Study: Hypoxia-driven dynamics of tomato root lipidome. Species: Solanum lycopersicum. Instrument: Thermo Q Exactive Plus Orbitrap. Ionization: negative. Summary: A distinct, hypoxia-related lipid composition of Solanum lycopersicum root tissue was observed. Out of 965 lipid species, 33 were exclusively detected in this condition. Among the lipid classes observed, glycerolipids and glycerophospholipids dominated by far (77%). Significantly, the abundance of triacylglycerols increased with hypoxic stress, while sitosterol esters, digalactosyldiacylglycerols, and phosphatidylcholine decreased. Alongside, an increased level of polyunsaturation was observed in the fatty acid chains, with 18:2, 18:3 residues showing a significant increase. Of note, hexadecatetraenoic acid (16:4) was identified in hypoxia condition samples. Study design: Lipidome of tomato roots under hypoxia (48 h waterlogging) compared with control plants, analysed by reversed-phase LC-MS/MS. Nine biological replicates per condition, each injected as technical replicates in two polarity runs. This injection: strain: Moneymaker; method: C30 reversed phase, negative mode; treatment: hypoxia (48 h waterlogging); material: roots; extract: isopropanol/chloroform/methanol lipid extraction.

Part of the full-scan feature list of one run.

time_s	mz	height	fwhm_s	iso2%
1339	200.8582	2.3e5	21	-
1339	336.8556	1.3e5	23	-
1339	333.8561	1.0e5	18	-
1339	127.0387	9.9e4	19	-
1339	115.9236	8.8e4	55	-
1339	159.0405	8.3e4	11	-
1339	158.8920	7.0e4	11	-
1339	115.9606	7.0e4	11	-
1341	112.9460	2.0e5	11	-
1341	334.8547	1.1e5	19	-
1341	158.9106	8.0e4	11	-
1341	115.8796	7.4e4	29	-
1341	335.8562	7.2e4	19	-
1341	483.1957	6.8e4	45	-
1341	124.9901	5.7e4	22	-
1342	437.2058	2.3e5	21	-
1342	976.7378	1.9e5	10	-
1342	259.9006	1.2e5	19	-
1342	196.8538	5.9e4	16	-
1344	113.0229	3.1e5	13	-
1344	597.1888	3.1e5	41	10
1344	643.1786	2.6e5	35	-
1344	710.6308	1.3e5	10	-
1344	583.1362	1.0e5	18	-
1344	199.8504	9.5e4	18	-
1344	778.6180	8.6e4	8	-
1344	330.8570	8.5e4	19	-
1344	212.8491	8.2e4	19	-
1344	257.9084	5.9e4	21	-
1345	571.5096	4.2e5	11	7
1345	112.9801	2.4e5	61	-
1345	158.8921	7.9e4	15	-
1345	332.8267	5.6e4	18	-
1347	551.1987	2.5e5	24	-
1347	189.8882	7.9e4	21	-
1347	303.8985	7.2e4	19	-
1347	290.8658	6.9e4	40	-
1347	950.7217	6.7e4	11	-
1347	338.8577	6.1e4	19	-
1349	248.9603	1.1e5	27	-
1349	294.9503	5.9e4	24	-
1350	888.6704	1.5e5	13	-
1352	112.9977	8.1e4	11	-
1353	843.6357	3.1e5	11	19
1355	146.9221	2.5e5	27	-
1357	976.7377	4.5e5	10	18
1358	113.0241	1.4e5	28	-
1360	740.6415	4.3e5	10	12
1362	808.6288	3.0e5	10	-
1362	854.6185	2.6e5	10	21
1362	698.6307	1.1e5	10	-
1363	112.9976	8.9e4	24	-
1363	157.8999	8.8e4	31	-
1363	115.9229	6.8e4	49	-
1365	916.7100	2.4e5	15	17
1365	200.8582	2.2e5	26	-
1365	765.6252	1.6e5	8	20
1365	811.6311	1.3e5	8	-
1365	259.9007	1.0e5	26	-
1365	583.1366	7.8e4	13	-
1365	332.8267	6.5e4	10	-
1366	112.9449	1.9e5	23	-
1366	371.2239	1.2e5	106	-
1366	158.9813	8.9e4	29	-
1366	115.9154	8.0e4	47	-
1366	115.8786	7.9e4	34	-
1366	116.9237	7.5e4	18	-
1366	438.2092	7.0e4	34	-
1366	116.8860	5.2e4	21	-
1368	117.9177	3.9e5	24	-
1368	136.8904	1.8e5	28	-
1368	146.9266	9.9e4	29	-
1368	810.5563	7.1e4	8	-
1368	135.8936	6.8e4	23	-
1368	214.9088	6.0e4	26	-
1368	116.9313	5.8e4	18	-
1368	201.8583	5.2e4	11	-
1368	119.9230	5.2e4	26	-
1370	664.6236	1.4e5	8	-
1370	700.6019	9.0e4	8	-
1370	158.9674	8.9e4	26	-
1370	727.6205	7.0e4	10	-
1373	898.6546	3.2e5	10	20
1373	158.9825	8.7e4	18	-
1374	384.2628	1.3e5	103	-
1374	869.6510	8.4e4	11	-
1374	193.0863	5.1e4	78	-
1376	881.6511	2.2e5	11	26
1376	728.6417	1.9e5	10	-
1376	842.6189	8.7e4	8	-
1378	796.6290	9.1e4	10	-
1378	115.8799	5.3e4	15	-
1379	146.9223	3.2e5	37	-
1379	113.0230	3.1e5	16	-
1379	127.0387	9.3e4	6	-
1379	115.9151	8.6e4	32	-
1379	203.8831	6.5e4	31	-
1381	118.9229	4.4e5	28	-
1381	258.9008	4.3e5	26	-
1381	117.9177	3.8e5	15	-
1381	884.6383	1.1e5	11	23
1381	333.8560	9.4e4	26	-
1381	158.8922	8.1e4	13	-
1381	335.8561	6.7e4	10	-
1381	552.2021	6.5e4	34	-
1381	256.9063	5.4e4	8	-
1381	338.8575	5.4e4	10	-
1383	336.8559	1.5e5	11	-
1383	334.8548	1.2e5	10	-
1384	740.6413	2.6e5	10	-
1384	800.6178	2.3e5	8	13
1384	112.9804	2.2e5	32	-
1384	113.0239	1.9e5	5	-
1384	854.6183	1.7e5	8	-
1384	202.9391	6.4e4	79	-
1386	808.6286	3.0e5	8	-
1386	112.9457	2.0e5	11	-
1386	112.9975	8.1e4	11	-
1387	231.9314	3.1e5	319	-
1387	239.0594	6.7e4	10	-
1387	313.0788	5.2e4	6	-
1391	248.9603	1.4e5	49	-
1392	112.9875	2.0e5	50	-
1392	981.7158	5.1e4	8	-
1394	990.7540	1.2e5	10	-
1396	112.9977	8.4e4	23	-
1399	112.9802	2.3e5	28	-
1399	164.8944	1.1e5	36	-
1399	900.7146	9.6e4	8	-
1399	160.9345	6.9e4	16	-
1399	116.9229	5.4e4	16	-
1400	130.9277	2.1e5	31	-
1400	261.9142	1.3e5	54	-
1400	353.2124	1.3e5	436	-
1400	188.8871	1.2e5	53	-
1400	895.6673	1.1e5	8	-
1400	127.0388	1.0e5	31	-
1400	158.9675	9.3e4	21	-
1400	157.9000	9.1e4	15	-
1400	180.9725	8.9e4	52	-
1400	159.0403	8.5e4	16	-
1400	826.6314	8.1e4	8	-
1400	193.9308	6.3e4	63	-
1400	288.8650	6.2e4	36	-
1400	116.9314	5.3e4	21	-
1402	222.8778	4.6e5	52	-
1402	200.8582	2.3e5	16	-
1402	113.0239	1.7e5	16	-
1402	158.8922	9.5e4	19	-
1402	115.9237	7.5e4	36	-
1402	186.8873	7.0e4	21	-
1402	260.9163	6.7e4	57	-
1402	115.8797	6.5e4	13	-
1402	251.8853	5.8e4	16	-
1404	112.9458	2.0e5	16	-
1404	694.6359	2.0e5	10	-
1404	585.5253	1.0e5	10	-
1404	158.9105	7.1e4	13	-
1404	158.9689	7.0e4	19	-
1404	209.8493	6.8e4	18	-
1404	201.8584	5.6e4	18	-
1404	712.6466	5.3e4	6	-
1405	258.9008	4.5e5	16	-
1405	134.8934	4.4e5	18	-
1405	219.8782	2.9e5	52	-
1405	224.8799	1.9e5	52	-
1405	136.8904	1.4e5	18	-
1405	336.8558	1.2e5	16	-
1405	334.8549	9.9e4	16	-
1405	930.7254	9.2e4	8	-
1405	199.8504	9.0e4	18	-
1405	158.9812	8.2e4	15	-
1405	333.8559	8.0e4	16	-
1405	236.9300	7.2e4	16	-
1405	338.8577	5.7e4	16	-
1405	335.8561	5.7e4	16	-
1405	329.9016	5.4e4	13	-
1407	226.9781	4.8e5	49	-
1407	112.9894	1.7e5	57	-
1407	668.6202	1.4e5	8	-
1407	259.9007	1.4e5	15	-
1407	115.9601	8.3e4	16	-
1407	330.8571	7.6e4	18	-
1407	112.9908	5.3e4	62	-
1408	724.6463	3.4e5	8	11
1408	838.6314	3.0e5	6	18
1408	792.6340	1.1e5	8	-
1413	996.7724	6.0e4	8	-
1418	952.7376	1.4e5	9	-
1419	883.6672	2.7e5	9	19
1419	898.6992	1.1e5	8	17
1422	975.5634	7.9e4	9	32
1427	754.6571	5.1e4	6	-
1428	780.6338	2.6e5	6	-
1428	112.9458	2.0e5	8	-
1428	158.8918	7.2e4	10	-
1430	383.2594	4.6e5	30	5
1430	597.1888	3.0e5	23	-
1430	551.1988	2.3e5	24	-
1430	643.1788	1.8e5	23	-
1430	113.0243	1.2e5	15	-
1430	158.9675	8.0e4	8	-
1430	158.9679	7.7e4	24	-
1430	158.9091	6.3e4	28	-
1430	416.2274	5.4e4	30	-
1432	113.9249	5.2e5	24	-
1432	142.9278	3.0e5	24	-
1432	189.9204	2.9e5	24	-
1432	437.2057	2.2e5	24	-
1432	190.8876	1.8e5	23	-
1432	156.8939	1.5e5	24	-
1432	407.1689	1.2e5	23	-
1432	483.1956	7.1e4	21	-
1432	115.8786	6.7e4	28	-
1432	299.9192	6.7e4	26	-
1432	912.6698	6.3e4	6	-
1432	173.9254	5.6e4	29	-
1433	131.9144	1.7e5	26	-
1433	136.8905	1.4e5	21	-
1433	188.8871	1.1e5	23	-
1433	164.8945	9.1e4	24	-
1433	145.9256	8.6e4	21	-
1433	160.9345	6.2e4	19	-
1435	134.8934	4.4e5	23	-
1435	160.9728	3.8e5	26	-
1435	792.6338	3.1e5	10	15
1435	838.6237	2.0e5	10	-
1435	978.7539	8.6e4	10	-
1435	158.9817	8.4e4	19	-
1435	212.8491	7.6e4	25	-
1435	128.9273	7.3e4	24	-
1435	115.9235	6.9e4	21	-
1435	335.8562	6.3e4	16	-
1435	144.9587	5.7e4	26	-
1435	341.2404	5.5e4	19	-
1435	116.9315	5.4e4	19	-
1436	159.9778	4.1e5	26	-
1436	100.9245	2.9e5	24	-
1436	130.9277	1.8e5	26	-
1436	145.9301	1.8e5	26	-
1436	184.8890	1.2e5	21	-
1436	598.1913	1.2e5	23	-
1436	259.9008	9.4e4	18	-
1436	112.9976	8.3e4	23	-
1436	433.3687	7.3e4	27	-
1436	159.0388	7.3e4	22	-
1436	160.9900	7.1e4	24	-
1436	583.1361	6.9e4	23	-
1436	209.8493	6.5e4	23	-
1436	287.8663	5.6e4	24	-
1436	194.8825	5.5e4	23	-
1436	257.9085	5.5e4	23	-
1436	343.8528	5.1e4	24	-
1438	415.2240	2.0e5	29	-
1438	218.8775	1.6e5	21	-
1438	189.8882	7.5e4	23	-
1438	115.9149	6.7e4	16	-
1438	940.7005	5.9e4	8	-
1438	101.9400	5.8e4	24	-
1440	258.9008	3.6e5	19	-
1440	341.8574	1.3e5	24	-
1440	134.9206	1.1e5	24	-
1440	271.0161	7.5e4	19	-
1440	161.8930	7.3e4	26	-
1440	330.8570	6.8e4	21	-
1440	677.5509	6.7e4	6	-
1440	183.8970	6.6e4	24	-
1440	176.9124	6.4e4	24	-
1440	115.9594	6.3e4	21	-
1440	322.7977	5.7e4	15	-
1440	204.8820	5.6e4	23	-
1440	170.8324	5.3e4	15	-
1440	206.8503	5.1e4	21	-
1441	133.9224	4.4e5	24	-
1441	222.8778	4.2e5	23	-
1441	114.9327	3.5e5	24	-
1441	101.9323	3.5e5	24	-
1441	113.0230	2.8e5	27	-
1441	219.8782	2.8e5	23	-
1441	220.8770	2.6e5	23	-
1441	216.8792	2.5e5	23	-
1441	248.9603	2.1e5	21	-
1441	162.8924	2.1e5	24	-
1441	112.9875	1.9e5	27	-
1441	200.8582	1.9e5	21	-
1441	213.9102	1.8e5	19	-
1441	221.8783	1.8e5	23	-
1441	342.8550	1.5e5	24	-
1441	228.9054	1.4e5	27	-
1441	159.8929	1.3e5	24	-
1441	336.8558	1.1e5	19	-
1441	187.8880	1.1e5	23	-
1441	157.9000	1.0e5	21	-
1441	333.8560	9.4e4	16	-
1441	334.8549	9.3e4	18	-
1441	290.8659	9.2e4	23	-
1441	206.8827	8.5e4	24	-
1441	251.8853	8.3e4	18	-
1441	233.9303	7.9e4	23	-
1441	186.8872	7.4e4	23	-
1441	118.9315	7.2e4	24	-
1441	294.9504	6.9e4	23	-
1441	158.9687	6.8e4	16	-
1441	236.9300	6.8e4	24	-
1441	332.8267	6.4e4	19	-
1441	210.8482	6.4e4	18	-
1441	199.8504	6.4e4	18	-
1441	319.8728	6.1e4	15	-
1441	284.8671	6.0e4	21	-
1441	214.9088	5.6e4	19	-
1441	340.8596	5.6e4	23	-
1441	303.8985	5.6e4	18	-
1441	329.9016	5.4e4	16	-
1441	197.9625	5.2e4	21	-
1441	201.8584	5.2e4	19	-
1443	112.9800	2.4e5	24	-
1443	112.9461	1.8e5	8	-
1443	210.9159	1.1e5	21	-
1443	180.9724	1.0e5	23	-
1443	101.9227	8.9e4	24	-
1443	102.9305	8.0e4	24	-
1443	159.0406	6.7e4	26	-
1443	115.9605	6.6e4	23	-
1445	160.9174	1.8e5	24	-
1445	236.0826	1.7e5	373	-
1445	224.8799	1.6e5	23	-
1445	353.2124	1.4e5	31	-
1445	160.8917	1.4e5	24	-
1445	118.9352	1.2e5	24	-
1445	192.8897	7.1e4	23	-
1445	814.6340	5.9e4	6	-
1445	288.8651	5.5e4	24	-
1445	124.9901	5.1e4	27	-
1446	822.6445	4.7e5	8	-
1446	868.6342	3.1e5	7	18
1446	112.9447	2.2e5	7	-
1446	112.9805	2.2e5	12	-
1446	147.9201	2.1e5	284	-
1446	194.9292	8.9e4	179	-
1446	313.0785	5.5e4	8	-
1448	928.7016	2.6e5	9	21
1448	966.7532	1.9e5	8	21
1448	708.6494	9.9e4	10	-
1449	112.9979	6.3e4	14	-
1452	912.7153	6.0e4	7	-
1456	983.7321	1.4e5	8	30
1456	840.6479	2.0e5	10	-
1459	991.7457	1.2e5	7	20
1459	599.5410	5.1e4	18	-
1461	726.6623	3.3e5	6	-
1461	794.6495	8.8e4	6	-
1462	112.9458	2.0e5	9	-
1462	162.8924	1.5e5	24	-
1462	130.9278	1.2e5	24	-
1462	102.9305	5.2e4	23	-
1464	145.9225	5.1e5	24	-
1464	222.8778	4.3e5	21	-
1464	113.9249	3.6e5	24	-
1464	852.6489	3.3e5	8	17
1464	133.9224	2.9e5	24	-
1464	142.9279	2.0e5	24	-
1464	258.9008	1.8e5	23	-
1464	148.9177	1.7e5	564	-
1464	145.9301	1.6e5	24	-
1464	160.9174	1.4e5	23	-
1464	200.8582	1.1e5	16	-
1464	160.8917	1.0e5	25	-
1464	682.6358	8.6e4	6	-
1464	336.8558	8.3e4	21	-
1464	164.8945	7.3e4	23	-
1464	299.9192	7.2e4	13	-
1464	192.8897	7.2e4	13	-
1464	186.8873	6.7e4	23	-
1464	157.9000	6.7e4	24	-
1464	170.8323	6.7e4	8	-
1464	333.8562	6.6e4	11	-
1464	128.9273	6.5e4	23	-
1464	158.9675	5.4e4	21	-
1466	248.9603	3.7e5	6	-
1466	220.8771	2.5e5	23	-
1466	114.9327	2.4e5	24	-
1466	216.8792	2.2e5	23	-
1466	189.9204	2.2e5	24	-
1466	117.9177	2.1e5	24	-
1466	190.8876	1.8e5	23	-
1466	224.8799	1.6e5	21	-
1466	341.8574	1.6e5	10	-
1466	221.8784	1.5e5	21	-
1466	218.8774	1.5e5	19	-
1466	342.8551	1.4e5	14	-
1466	643.1787	1.4e5	24	-
1466	188.8871	1.3e5	19	-
1466	180.9724	1.0e5	12	-
1466	187.8880	1.0e5	23	-
1466	213.9102	9.6e4	24	-
1466	183.8971	9.5e4	11	-
1466	156.8938	9.5e4	24	-
1466	184.8890	9.4e4	24	-
1466	251.8852	7.6e4	6	-
1466	197.9626	7.2e4	5	-
